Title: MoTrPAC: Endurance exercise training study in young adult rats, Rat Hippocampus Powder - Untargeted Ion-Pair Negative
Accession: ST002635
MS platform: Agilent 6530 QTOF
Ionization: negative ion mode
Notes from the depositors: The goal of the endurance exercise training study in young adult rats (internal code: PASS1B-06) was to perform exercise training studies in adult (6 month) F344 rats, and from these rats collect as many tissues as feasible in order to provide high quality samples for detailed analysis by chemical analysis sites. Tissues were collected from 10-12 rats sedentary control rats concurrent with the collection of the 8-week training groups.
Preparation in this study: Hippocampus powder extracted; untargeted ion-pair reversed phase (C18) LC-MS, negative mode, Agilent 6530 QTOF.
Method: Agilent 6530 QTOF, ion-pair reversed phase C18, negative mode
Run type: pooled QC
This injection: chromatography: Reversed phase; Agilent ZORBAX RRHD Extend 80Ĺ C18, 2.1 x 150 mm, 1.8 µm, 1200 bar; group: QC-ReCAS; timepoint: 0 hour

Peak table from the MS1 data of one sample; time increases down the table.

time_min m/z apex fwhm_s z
6.52 613.067 8.6e2 8 -
6.52 411.022 8.5e2 9 -
6.52 513.039 8.4e2 8 -
6.52 359.028 7.5e2 12 -
6.52 454.993 7.3e2 9 -
6.52 437.021 7.3e2 8 -
6.52 458.060 6.9e2 6 -
6.52 545.020 6.7e2 6 -
6.52 433.010 6.5e2 5 -
6.54 477.006 1.3e3 6 -
6.54 453.009 1.2e3 18 -
6.54 543.043 9.5e2 11 -
6.56 595.028 8.5e2 4 -
6.56 368.972 8.0e2 14 -
6.56 523.032 8.0e2 6 -
6.56 507.066 7.1e2 12 -
6.57 528.997 1.1e3 8 -
6.57 315.097 9.8e2 5 -
6.59 148.980 1.0e3 5 -
6.59 503.092 9.6e2 5 -
6.59 1052.949 8.9e2 19 -
6.59 420.962 7.6e2 7 -
6.59 720.988 7.3e2 8 -
6.61 146.983 2.6e3 6 -
6.61 535.009 9.9e2 12 -
6.61 561.051 9.8e2 9 -
6.61 391.081 9.5e2 5 -
6.61 545.041 9.0e2 8 -
6.61 493.023 8.7e2 10 -
6.62 203.083 1.9e3 7 -
6.62 525.081 1.9e3 7 -
6.62 445.068 1.4e3 4 -
6.62 604.978 9.8e2 15 -
6.62 361.072 9.6e2 6 -
6.62 94.926 7.2e2 6 -
6.62 96.971 6.5e2 14 -
6.62 982.983 6.5e2 6 -
6.62 589.136 6.5e2 4 -
6.64 443.075 1.6e3 8 -
6.64 567.065 1.2e3 6 -
6.64 531.094 9.9e2 7 -
6.64 669.000 9.9e2 8 -
6.64 628.985 8.2e2 10 -
6.64 1062.022 7.9e2 9 -
6.64 587.142 6.8e2 7 -
6.64 579.022 6.8e2 6 -
6.66 498.984 1.5e3 10 -
6.66 598.951 1.1e3 8 -
6.66 1038.932 9.8e2 16 -
6.67 680.966 1.0e3 12 -
6.67 92.928 1.0e3 13 -
6.67 622.980 8.3e2 8 -
6.67 722.949 7.2e2 16 -
6.71 432.981 1.8e3 13 -
6.71 596.989 1.5e3 11 -
6.71 1092.006 7.5e2 9 -
6.72 270.932 2.6e3 5 -
6.72 580.991 1.5e3 15 -
6.72 117.929 1.5e3 16 -
6.72 350.978 1.4e3 10 -
6.72 872.948 1.1e3 5 -
6.72 674.943 9.1e2 9 -
6.74 537.017 1.8e3 9 -
6.74 365.001 1.7e3 9 -
6.74 520.999 1.4e3 14 -
6.74 982.016 9.3e2 21 -
6.74 544.996 9.2e2 13 -
6.74 574.963 8.9e2 9 -
6.74 688.046 8.5e2 9 -
6.74 694.921 6.8e2 4 -
6.75 559.003 2.3e3 11 -
6.75 472.063 1.6e3 6 -
6.75 494.044 1.4e3 13 1
6.75 484.956 1.3e3 7 -
6.75 386.986 1.1e3 5 -
6.75 678.974 1.0e3 9 -
6.75 556.970 9.2e2 19 -
6.75 216.853 7.7e2 16 -
6.75 425.035 7.4e2 15 -
6.75 586.922 7.3e2 8 -
6.77 514.985 2.2e3 9 -
6.77 528.993 1.5e3 13 -
6.77 434.960 8.6e2 8 -
6.77 625.020 7.2e2 6 -
6.77 774.982 7.0e2 5 -
6.77 485.020 6.7e2 11 -
6.79 395.004 1.7e3 5 -
6.79 603.028 1.3e3 6 -
6.79 431.054 1.2e3 5 -
6.79 401.019 1.1e3 11 -
6.79 439.026 9.1e2 5 -
6.79 548.923 8.9e2 11 -
6.79 390.932 6.9e2 10 -
6.79 427.012 6.6e2 8 -
6.80 467.025 1.4e3 12 -
6.80 540.984 1.0e3 6 -
6.80 566.963 8.6e2 13 -
6.80 641.011 7.1e2 10 -
6.80 382.988 6.7e2 5 -
6.82 103.041 1.5e3 7 -
6.82 464.989 1.1e3 17 -
6.82 477.004 1.0e3 12 -
6.82 507.036 9.2e2 12 -
6.82 518.957 8.8e2 10 -
6.82 530.065 7.1e2 9 -
6.84 486.041 1.7e3 14 -
6.84 426.079 1.3e3 6 -
6.84 549.025 1.2e3 10 -
6.85 1001.920 1.8e3 6 -
6.85 115.921 1.8e3 5 -
6.85 999.920 1.7e3 7 -
6.85 404.036 1.0e3 12 -
6.85 385.020 9.6e2 8 -
6.85 478.090 7.5e2 7 -
6.87 132.924 2.6e3 15 -
6.87 182.825 1.3e3 5 -
6.87 500.073 1.1e3 9 -
6.87 562.025 9.6e2 12 -
6.87 480.017 9.3e2 10 -
6.87 558.945 7.1e2 11 -
6.89 165.895 1.3e3 6 -
6.89 607.133 9.8e2 6 -
6.89 629.115 9.4e2 5 -
6.90 166.018 1.8e3 6 -
6.90 508.031 1.4e3 6 -
6.90 163.896 1.4e3 10 -
6.90 382.052 8.4e2 12 -
6.90 562.983 7.5e2 17 -
6.90 1038.929 7.3e2 5 -
6.92 300.047 1.9e3 19 -
6.92 600.949 9.2e2 11 -
6.92 568.035 8.0e2 10 -
6.94 518.956 7.3e2 8 -
6.94 539.000 6.9e2 16 -
6.95 506.004 1.1e3 26 -
6.97 600.962 1.0e3 6 -
6.97 524.972 6.9e2 10 -
7.00 100.934 1.2e3 22 -
7.00 476.140 1.1e3 11 -
7.00 434.951 8.1e2 8 -
7.00 588.985 7.0e2 8 -
7.02 518.948 1.1e3 12 -
7.02 638.972 9.3e2 22 -
7.02 564.987 8.4e2 11 -
7.02 746.963 7.3e2 8 -
7.04 522.969 1.5e3 22 -
7.04 640.945 9.9e2 28 -
7.04 616.946 8.6e2 17 -
7.04 581.988 6.8e2 6 -
7.04 299.006 6.8e2 14 -
7.04 646.948 6.5e2 8 -
7.05 662.988 1.4e3 36 -
7.05 982.019 9.6e2 41 -
7.05 686.974 9.5e2 10 -
7.05 490.156 6.8e2 12 -
7.05 648.971 6.5e2 12 -
7.05 599.956 6.5e2 7 -
7.07 482.984 1.1e3 26 -
7.07 340.995 1.1e3 44 -
7.07 374.991 6.9e2 32 -
7.09 604.975 1.5e3 8 -
7.09 664.963 1.1e3 34 -
7.09 576.933 1.0e3 26 -
7.09 698.931 8.8e2 5 -
7.09 728.960 7.9e2 9 -
7.09 618.919 7.5e2 6 -
7.09 566.976 6.5e2 12 -
7.10 580.987 2.6e3 9 -
7.10 680.957 1.5e3 15 -
7.10 546.990 1.4e3 30 -
7.10 572.987 1.0e3 6 -
7.10 524.982 8.6e2 9 -
7.10 606.971 8.2e2 13 -
7.10 632.951 7.3e2 8 -
7.12 217.003 1.7e3 16 -
7.12 704.977 9.4e2 8 -
7.12 416.982 8.8e2 6 -
7.14 474.966 1.3e3 16 -
7.15 598.959 1.6e3 53 -
7.15 562.981 1.0e3 9 -
7.17 59.015 1.9e3 17 -
7.17 782.059 1.9e3 9 1
7.17 638.021 1.6e3 9 -
7.17 963.156 1.2e3 5 -
7.17 829.080 8.6e2 9 -
7.17 698.945 8.3e2 19 -
7.17 481.988 7.5e2 28 -
7.19 1015.639 1.8e3 5 2
7.19 576.030 1.5e3 7 -
7.19 662.607 1.4e3 6 -
7.19 820.090 1.4e3 11 -
7.19 99.926 1.3e3 18 -
7.19 804.042 1.2e3 7 1
7.19 808.045 1.1e3 8 -
7.19 803.023 1.0e3 7 -
7.19 730.086 9.9e2 8 -
7.19 651.133 9.8e2 4 -
7.19 834.114 9.8e2 10 -
7.19 121.945 9.6e2 7 -
7.19 848.088 9.4e2 4 -
7.19 962.027 8.0e2 5 -
7.19 468.129 7.5e2 8 -
7.19 701.995 7.2e2 9 -
7.19 117.930 6.9e2 15 -
7.20 1004.651 2.2e3 7 2
7.20 119.947 2.2e3 7 -
7.20 698.077 1.8e3 8 -
7.20 826.106 1.5e3 8 -
7.20 954.615 1.4e3 5 -
7.20 924.074 1.2e3 8 -
7.20 423.999 7.9e2 8 -
7.20 655.994 6.5e2 10 -
7.20 805.992 6.5e2 8 -
7.22 346.296 1.1e3 11 -
7.22 800.029 1.1e3 7 -
7.22 902.090 9.6e2 8 1
7.22 884.048 9.3e2 5 -
7.22 882.023 8.2e2 8 -
7.22 578.027 7.7e2 5 -
7.22 886.036 7.4e2 8 -
7.22 718.022 7.2e2 6 -
7.22 1026.628 6.9e2 5 -
7.24 842.071 1.5e3 7 -
7.24 759.977 1.1e3 10 -
7.24 880.027 1.1e3 10 -
7.24 116.971 7.2e2 12 -
7.25 381.009 1.5e3 35 -
7.25 786.980 7.3e2 15 -
7.25 518.956 6.8e2 13 -
7.27 322.044 9.0e2 8 -
7.30 616.917 9.3e2 34 -
7.30 565.960 6.7e2 9 -
7.32 1029.117 1.5e3 6 -
7.32 234.976 1.1e3 17 -
7.32 425.973 7.7e2 11 -
7.32 782.938 7.2e2 12 -
7.34 507.976 1.2e3 12 -
7.34 604.972 1.2e3 22 -
7.34 658.941 1.0e3 37 -
7.34 501.958 6.9e2 10 -
7.34 671.978 6.6e2 12 -
7.35 589.979 8.3e2 13 -
7.35 508.031 8.0e2 9 -
7.35 538.998 7.8e2 20 -
7.35 464.014 7.3e2 12 -
7.35 483.956 6.9e2 11 -
7.35 631.966 6.5e2 10 -
7.37 516.957 1.6e3 39 -
7.37 686.979 1.1e3 18 -
7.37 440.968 9.0e2 56 -
7.37 588.005 8.9e2 63 -
7.37 583.962 7.2e2 12 -
7.37 499.983 7.2e2 10 -
7.37 728.963 7.1e2 8 -
7.37 524.968 7.0e2 9 -
7.39 805.980 1.3e3 5 -
7.39 600.953 1.2e3 27 -
7.39 670.977 1.2e3 29 -
7.39 740.936 7.9e2 8 -
7.39 513.991 7.9e2 12 -
7.39 599.957 7.5e2 7 -
7.39 828.965 7.4e2 8 -
7.39 625.945 7.1e2 8 -
7.39 416.981 6.5e2 10 -
7.40 562.987 1.6e3 13 -
7.40 511.018 1.4e3 37 -
7.40 556.971 1.3e3 41 -
7.40 456.995 1.0e3 15 -
7.40 768.968 7.8e2 10 -
7.40 581.987 7.2e2 17 -
7.42 628.991 1.7e3 17 -
7.42 704.974 1.2e3 32 -
7.42 638.968 9.8e2 9 -
7.42 752.977 9.5e2 9 -
7.42 558.953 6.9e2 12 -
7.42 429.017 6.8e2 10 -
7.44 522.971 1.9e3 13 -
7.44 682.955 1.0e3 37 -
7.44 724.950 7.5e2 11 -
7.45 482.982 1.1e3 14 -
7.45 497.002 1.1e3 17 -
7.49 572.987 1.3e3 23 -
7.49 1024.006 1.2e3 5 -
7.49 616.978 1.1e3 6 -
7.49 648.970 1.0e3 13 -
7.49 624.976 9.9e2 8 -
7.49 656.976 9.2e2 10 -
7.50 187.981 2.1e3 5 -
7.50 431.015 1.7e3 6 -
7.50 103.004 1.6e3 8 -
7.50 466.987 1.5e3 12 -
7.50 555.002 1.1e3 9 -
7.50 637.006 1.1e3 7 -
7.50 424.998 1.1e3 7 -
7.50 606.987 1.0e3 13 -
7.50 746.968 7.5e2 31 -
7.50 574.961 6.8e2 15 -
7.52 548.991 1.6e3 12 -
7.52 350.109 1.4e3 6 -
7.52 507.002 1.4e3 12 -
7.52 592.976 1.3e3 9 -
7.52 476.103 1.2e3 4 -
7.52 476.136 1.1e3 10 -
7.52 550.991 1.0e3 4 -
7.52 534.975 9.3e2 5 -
7.52 579.002 8.3e2 19 -
7.52 654.987 7.9e2 18 -
7.54 518.947 1.0e3 21 -
7.54 566.968 9.8e2 23 -
7.54 526.969 9.5e2 9 -
7.54 560.946 8.4e2 7 -
7.54 806.940 7.2e2 5 -
7.54 538.994 7.0e2 24 -
7.54 714.960 6.6e2 11 -
7.55 638.973 1.0e3 16 -
7.55 296.185 9.0e2 18 -
7.55 490.155 8.5e2 16 -
7.55 113.024 7.7e2 5 -
7.55 584.959 7.4e2 20 -
7.55 432.116 7.4e2 7 -
7.55 608.970 7.1e2 16 -
7.57 498.985 2.0e3 18 -
7.57 636.147 7.5e2 4 -
7.59 390.141 9.0e2 24 -
7.59 514.116 8.1e2 17 -
7.60 372.170 1.3e3 17 -
7.60 378.188 1.2e3 8 -
7.60 524.974 1.1e3 17 -
7.60 496.163 8.5e2 9 -
7.60 590.989 8.0e2 8 -
7.60 547.992 6.6e2 14 -
7.60 660.928 6.5e2 10 -
7.60 534.926 6.5e2 11 -
7.62 143.992 1.0e3 18 -
7.62 464.990 9.9e2 12 -
7.62 675.024 8.3e2 13 -
7.62 618.180 6.7e2 18 -
7.64 622.975 1.7e3 16 -
7.64 698.923 6.6e2 7 -
7.65 454.174 2.0e3 14 1
7.65 646.965 9.3e2 12 -
7.65 724.953 7.5e2 7 -
7.65 532.983 7.0e2 9 -
7.67 463.012 2.5e3 56 -
7.67 669.004 2.1e3 14 -
7.67 469.030 1.7e3 32 -
7.67 540.975 1.6e3 7 -
7.67 660.167 1.4e3 7 -
7.67 460.190 1.4e3 14 -
7.67 662.993 1.4e3 10 -
7.67 516.957 1.3e3 17 -
7.67 627.018 1.2e3 20 -
7.67 549.026 1.0e3 10 -
7.67 472.146 9.2e2 16 -
7.67 804.949 8.0e2 13 -
7.67 698.957 7.7e2 11 -
7.67 752.986 7.3e2 20 -
7.67 616.921 7.0e2 13 -
7.69 604.975 1.8e3 17 -
7.69 546.989 1.7e3 10 -
7.69 562.987 1.5e3 14 -
7.69 387.026 1.3e3 14 -
7.69 704.980 1.2e3 20 -
7.69 588.981 1.1e3 10 -
7.69 722.950 1.1e3 13 -
7.69 551.029 1.1e3 23 -
7.69 640.952 9.6e2 32 -
7.69 574.945 8.7e2 12 -
7.69 499.982 6.7e2 13 -
7.70 710.994 1.6e3 14 -
7.70 686.975 1.2e3 15 -
7.70 131.945 1.1e3 27 -
7.70 656.961 8.0e2 9 -
7.70 744.990 7.1e2 17 -
7.70 642.945 6.8e2 11 -
7.70 742.167 6.8e2 13 -
7.72 511.017 1.6e3 14 -
7.72 536.175 1.4e3 15 -
7.72 593.020 1.4e3 36 -
7.72 578.164 1.2e3 17 -
7.72 513.988 9.6e2 9 -
7.72 828.964 7.5e2 13 -
7.74 628.992 2.3e3 14 -
7.74 141.017 1.5e3 16 -
7.74 554.148 1.4e3 15 -
7.74 680.962 1.2e3 40 -
7.74 762.963 8.0e2 36 -
7.74 786.980 7.8e2 16 -
7.74 424.000 6.5e2 15 -
7.75 214.181 1.2e3 21 -
7.75 299.006 1.0e3 36 -
7.75 539.150 8.8e2 17 -
7.75 631.966 8.0e2 13 -
7.75 576.943 7.6e2 5 -
7.75 730.981 7.1e2 8 -
7.77 545.016 1.5e3 16 -
7.77 589.978 1.1e3 14 -
7.77 507.976 9.1e2 19 -
7.80 457.148 7.8e2 20 -
7.80 633.120 6.7e2 5 -
